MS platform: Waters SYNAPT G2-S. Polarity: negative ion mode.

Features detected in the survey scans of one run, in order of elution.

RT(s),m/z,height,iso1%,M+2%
510,497.251,9.4e2,-,-
510,540.272,9.2e2,-,-
510,100.934,6.9e2,-,-
510,859.525,5.8e2,-,-
510,573.294,5.5e2,-,-
510,880.597,5.2e2,-,-
511,524.302,1.5e3,-,-
511,1034.454,8.3e2,63,-
511,823.249,8.3e2,-,-
511,773.577,5.5e2,-,-
511,944.481,4.7e2,-,-
511,292.202,3.8e2,-,-
512,350.125,1.5e3,-,-
512,1024.723,1.5e3,-,-
512,395.105,1.1e3,-,-
512,288.618,1.1e3,-,-
512,469.109,1.0e3,-,-
512,1050.639,9.9e2,-,-
512,719.212,7.5e2,-,-
512,812.412,7.4e2,-,-
512,538.313,6.8e2,-,-
512,493.344,6.0e2,-,-
512,661.274,5.0e2,-,-
513,635.277,1.2e3,-,-
513,598.305,1.1e3,-,-
513,291.163,9.1e2,-,-
513,328.235,8.2e2,-,-
513,761.526,7.4e2,-,-
513,261.150,6.2e2,-,-
513,199.591,4.9e2,-,-
513,283.243,4.7e2,-,-
514,966.466,1.4e3,-,-
514,542.251,8.5e2,-,-
514,871.543,5.4e2,-,-
515,817.580,7.6e2,-,-
515,769.377,5.0e2,-,-
515,468.280,4.6e2,-,-
516,549.244,1.4e3,-,-
516,269.130,1.2e3,-,-
516,685.318,9.0e2,-,-
516,817.517,7.5e2,-,-
516,320.234,6.6e2,-,-
516,860.694,4.3e2,-,-
518,801.544,1.3e3,-,-
518,342.301,1.2e3,-,-
518,673.214,1.0e3,-,-
518,860.537,9.2e2,-,-
518,570.270,8.7e2,-,-
518,904.588,7.5e2,-,-
518,729.342,6.8e2,-,-
518,767.281,6.1e2,-,-
519,741.344,9.3e2,-,-
519,568.359,8.9e2,-,-
519,435.345,7.7e2,-,-
519,568.299,7.6e2,-,-
519,815.501,7.3e2,-,-
519,508.340,6.8e2,-,-
519,928.581,5.4e2,-,-
519,897.570,5.0e2,-,-
520,673.322,1.1e3,51,-
520,714.551,1.1e3,-,-
520,859.688,9.7e2,-,-
520,808.506,9.7e2,-,-
520,307.192,7.4e2,-,-
520,661.262,7.1e2,-,-
520,819.516,6.3e2,-,-
520,638.274,4.7e2,-,-
521,205.160,1.6e3,-,-
521,389.197,1.3e3,-,-
521,342.872,7.2e2,-,-
521,816.550,6.7e2,-,-
521,568.529,5.6e2,-,-
521,305.125,5.3e2,-,-
522,343.296,1.5e3,-,-
522,483.236,1.1e3,-,-
522,737.310,1.1e3,-,-
522,567.252,1.0e3,-,-
522,776.542,9.9e2,-,-
522,206.898,8.2e2,-,-
522,971.501,7.0e2,-,-
523,513.281,8.0e2,-,-
523,810.555,7.9e2,-,-
523,647.301,7.3e2,-,-
523,901.500,7.2e2,-,-
524,687.332,1.4e3,53,-
524,681.324,7.9e2,-,-
524,904.523,7.0e2,-,-
524,751.539,6.0e2,-,-
525,779.360,1.4e3,-,-
525,558.281,9.2e2,-,-
525,797.370,7.2e2,-,-
525,880.599,7.0e2,-,-
525,468.280,5.5e2,-,-
526,399.187,1.6e3,-,-
526,689.287,1.1e3,-,-
526,451.245,1.1e3,-,-
526,301.217,9.8e2,-,-
526,518.256,9.3e2,-,-
526,639.277,7.1e2,-,-
527,541.257,1.6e3,-,-
527,806.493,1.5e3,-,-
527,900.503,1.5e3,-,-
527,752.367,1.0e3,-,-
527,114.934,1.0e3,-,-
527,421.169,8.0e2,-,-
527,821.397,6.6e2,-,-
527,794.543,6.3e2,-,-
527,241.071,5.4e2,-,-
527,781.558,4.5e2,-,-
529,505.255,1.5e3,-,-
529,686.323,1.0e3,-,-
529,818.561,1.0e3,-,-
529,903.506,9.2e2,-,-
529,541.332,8.5e2,-,-
529,761.521,8.0e2,-,-
529,840.461,7.7e2,-,-
529,760.553,6.4e2,-,-
530,523.245,1.6e3,-,-
530,686.332,1.3e3,-,-
530,664.193,1.1e3,-,-
530,518.287,9.9e2,-,-
530,512.270,9.6e2,-,-
530,523.309,9.6e2,-,-
530,667.306,7.1e2,-,-
530,731.521,7.0e2,-,-
530,832.595,6.6e2,-,-
530,735.295,5.0e2,-,-
531,529.274,1.4e3,-,-
531,541.310,1.1e3,-,-
531,554.285,1.1e3,-,-
531,723.332,1.1e3,-,-
531,435.251,1.1e3,-,-
531,858.474,9.5e2,-,-
531,814.497,8.5e2,-,-
531,612.254,7.8e2,-,-
531,614.268,7.1e2,-,-
531,805.376,6.9e2,-,-
532,640.194,1.7e3,-,-
532,816.512,1.6e3,-,-
532,610.276,1.3e3,-,-
532,793.377,1.3e3,-,-
532,737.348,1.1e3,-,-
532,537.326,8.5e2,-,-
532,842.465,8.2e2,-,-
532,803.280,7.1e2,-,-
532,680.377,6.6e2,-,-
532,871.553,6.5e2,-,-
532,567.351,6.0e2,-,-
532,433.131,6.0e2,-,-
532,925.498,5.5e2,-,-
532,673.526,4.8e2,-,-
533,493.257,1.4e3,-,-
533,614.336,8.3e2,-,-
533,711.334,8.1e2,-,-
533,859.529,7.5e2,-,-
533,665.292,7.0e2,-,-
533,199.591,6.9e2,-,-
533,563.260,5.4e2,-,-
533,772.225,5.4e2,-,-
534,586.277,1.5e3,-,-
534,465.261,1.0e3,-,-
534,343.155,9.8e2,-,-
534,192.584,9.3e2,-,-
534,638.272,7.7e2,-,-
534,518.361,4.8e2,-,-
535,613.295,1.3e3,-,-
535,481.235,1.2e3,-,-
535,329.247,1.1e3,-,-
535,859.480,8.0e2,-,-
535,819.571,5.4e2,-,-
536,790.496,1.7e3,-,-
536,590.248,1.6e3,-,-
536,497.250,1.2e3,-,-
536,421.187,1.2e3,-,-
536,586.311,9.4e2,-,-
536,624.349,8.7e2,-,-
537,569.307,1.2e3,-,-
537,608.295,1.1e3,-,-
537,433.235,1.1e3,-,-
537,650.367,7.2e2,-,-
537,727.360,6.5e2,-,-
538,379.155,1.3e3,-,-
538,811.552,1.1e3,-,-
538,685.317,1.1e3,-,-
538,810.557,9.2e2,-,-
538,79.957,9.1e2,-,-
540,598.187,1.3e3,-,-
540,733.547,1.3e3,-,-
540,966.469,1.3e3,-,-
540,585.303,1.1e3,-,-
540,636.313,8.9e2,-,-
540,614.534,7.1e2,-,-
540,892.469,7.0e2,-,-
540,568.529,6.5e2,-,-
540,838.432,6.5e2,-,-
540,306.218,5.7e2,-,-
541,301.217,1.2e3,-,-
541,870.551,8.3e2,-,-
541,613.331,7.2e2,-,-
541,297.119,6.9e2,-,-
541,466.291,6.2e2,-,-
541,662.268,6.1e2,-,-
542,655.308,1.4e3,-,-
542,533.287,1.2e3,-,-
542,656.315,1.1e3,-,-
542,590.342,1.1e3,-,-
542,721.354,1.1e3,57,-
542,638.276,7.6e2,-,-
542,607.286,7.6e2,-,-
542,839.560,7.4e2,-,-
542,634.310,6.8e2,-,-
542,781.557,6.2e2,-,-
543,152.996,1.5e3,-,-
543,621.280,1.1e3,-,-
543,673.318,9.4e2,-,-
543,601.319,8.7e2,-,-
543,844.497,7.0e2,-,-
543,752.517,5.5e2,-,-
544,1006.533,1.7e3,-,-
544,787.530,1.7e3,-,-
544,541.230,1.5e3,-,-
544,817.569,1.4e3,-,-
544,755.221,1.4e3,-,-
544,580.289,1.4e3,-,-
544,927.520,6.0e2,-,-
545,739.326,1.1e3,-,-
545,614.331,8.5e2,-,-
546,874.484,1.7e3,-,-
546,831.589,1.7e3,-,-
546,896.476,1.2e3,-,-
546,623.315,1.1e3,-,-
546,819.518,1.0e3,-,-
546,248.080,8.4e2,-,-
546,641.196,8.1e2,-,-
547,903.514,1.3e3,-,-
547,474.262,1.1e3,-,-
547,523.309,1.1e3,-,-
547,494.291,9.0e2,-,-
547,688.339,8.4e2,-,-
547,918.539,5.6e2,-,-
548,717.524,1.3e3,-,-
548,570.318,1.2e3,-,-
548,457.184,9.2e2,-,-
548,118.927,9.1e2,-,-
548,849.447,7.6e2,-,-
548,537.319,7.5e2,-,-
548,538.314,5.8e2,-,-
549,944.489,1.4e3,-,-
549,637.273,1.3e3,-,-
549,853.574,1.2e3,-,-
549,681.325,9.9e2,-,-
549,970.496,8.6e2,69,-
549,676.343,7.5e2,-,-
549,860.436,6.2e2,-,-
551,328.236,1.0e3,-,-
551,924.493,8.9e2,-,-
551,664.291,8.6e2,-,-
551,955.549,8.5e2,-,-
551,782.503,8.2e2,-,-
551,728.239,7.7e2,-,-
551,1034.455,5.5e2,-,-
552,791.500,1.0e3,-,-
552,686.330,1.0e3,-,-
552,283.244,7.1e2,-,-
552,635.314,6.7e2,-,-
552,859.689,6.2e2,-,-
553,433.096,1.4e3,-,-
553,530.318,1.3e3,-,-
553,780.565,9.1e2,-,-
553,393.103,8.1e2,-,-
553,880.600,8.0e2,-,-
553,649.204,7.9e2,-,-
554,873.563,1.4e3,-,-
554,652.454,1.1e3,-,-
554,807.495,9.7e2,80,-
554,551.299,9.7e2,-,-
554,844.487,8.3e2,-,-
554,684.343,6.9e2,-,-
554,925.501,6.9e2,-,-
554,767.396,6.8e2,-,-
554,756.551,6.8e2,-,-
554,826.484,6.3e2,-,-
554,832.597,6.0e2,-,-
554,714.551,5.7e2,-,-
555,814.538,1.7e3,-,-
555,506.287,1.5e3,-,-
555,477.261,1.2e3,-,-
555,734.550,8.1e2,-,-
555,845.417,7.7e2,-,-
555,751.540,7.2e2,-,-
556,801.401,1.6e3,44,-
556,760.515,1.1e3,-,-
556,727.326,1.0e3,-,-
556,309.206,1.0e3,-,-
556,479.276,9.1e2,-,-
556,584.333,9.1e2,-,-
556,780.519,9.1e2,-,-
556,548.296,8.3e2,-,-
556,907.456,8.3e2,-,-
556,523.312,8.3e2,-,-
556,731.522,8.2e2,-,-
556,793.376,8.0e2,-,-
557,481.234,1.4e3,-,-
557,883.444,1.1e3,-,-
557,614.342,8.5e2,-,-
557,663.333,7.5e2,-,-
557,779.394,5.9e2,-,-
558,923.486,1.1e3,-,-
558,947.504,1.1e3,56,-
558,815.498,1.0e3,-,-
558,556.307,8.3e2,-,-
558,411.383,7.8e2,-,-
558,897.422,7.6e2,-,-
558,678.365,7.2e2,-,-
558,694.389,7.1e2,-,-
558,893.571,6.4e2,-,-
558,634.371,6.3e2,-,-
558,699.361,5.6e2,-,-
559,607.285,1.4e3,-,-
559,368.361,1.3e3,-,-
559,393.171,1.1e3,-,-
559,856.595,1.1e3,-,-
559,877.574,1.1e3,-,-
559,946.493,9.6e2,-,-
559,953.532,9.0e2,-,-
559,816.501,8.8e2,-,-
559,585.254,8.6e2,-,-
559,729.381,8.1e2,-,-
559,569.334,7.0e2,-,-
560,708.181,9.9e2,-,-
560,331.264,9.4e2,-,-
560,817.507,8.3e2,-,-
560,844.498,7.3e2,-,-
560,320.234,5.9e2,-,-
562,741.522,1.2e3,-,-
562,953.483,9.3e2,-,-
562,859.528,9.0e2,-,-
562,979.499,8.2e2,-,-
562,715.509,8.2e2,-,-
563,841.397,1.7e3,43,-
563,632.317,1.5e3,-,-
563,503.292,1.4e3,-,-
563,897.473,9.6e2,-,-
563,787.386,9.5e2,-,-
563,637.274,9.2e2,-,-
563,535.302,9.1e2,-,-
563,847.484,8.7e2,-,-
563,668.310,8.1e2,-,-
563,613.332,6.8e2,-,-
563,438.266,6.5e2,-,-
563,564.292,6.2e2,-,-
564,269.248,1.5e3,-,-
564,349.205,1.4e3,-,-
564,597.214,1.3e3,-,-
564,814.549,9.8e2,-,-
564,881.428,9.3e2,-,-
564,843.462,7.4e2,-,-
565,818.568,1.6e3,-,-
565,855.412,1.4e3,-,-
565,293.212,1.4e3,-,-
565,638.366,1.0e3,-,-
565,728.238,1.0e3,-,-
565,673.527,6.7e2,-,-
565,578.346,6.0e2,-,-
566,675.360,1.4e3,-,-
566,667.306,1.3e3,-,-
566,721.356,9.9e2,-,-
566,283.243,9.5e2,-,-
566,780.512,8.8e2,-,-
566,799.387,7.3e2,-,-
566,985.473,7.0e2,-,-
567,939.504,1.7e3,-,-
567,849.544,1.4e3,-,-
567,783.391,1.2e3,-,-
567,820.519,1.2e3,-,-
567,628.227,1.2e3,-,-
567,741.343,9.6e2,-,-
567,699.243,8.9e2,-,-
567,721.500,8.7e2,-,-
567,908.560,7.4e2,-,-
567,925.504,7.1e2,-,-
568,870.541,1.4e3,-,-
568,761.523,1.1e3,-,-
568,639.222,9.3e2,-,-
568,602.325,8.2e2,-,-
568,282.252,7.4e2,-,-
568,933.526,6.1e2,-,-
568,937.489,6.1e2,-,-
569,953.534,8.2e2,-,-
569,656.319,7.5e2,-,-
569,614.267,6.8e2,-,-
569,752.517,6.2e2,-,-
570,727.365,1.7e3,55,-
570,1001.556,1.7e3,-,-
570,704.238,1.6e3,-,-
570,598.208,1.4e3,-,-
570,585.255,1.1e3,-,-
570,743.361,9.1e2,-,-
570,708.181,8.2e2,-,-
570,797.409,8.0e2,-,-
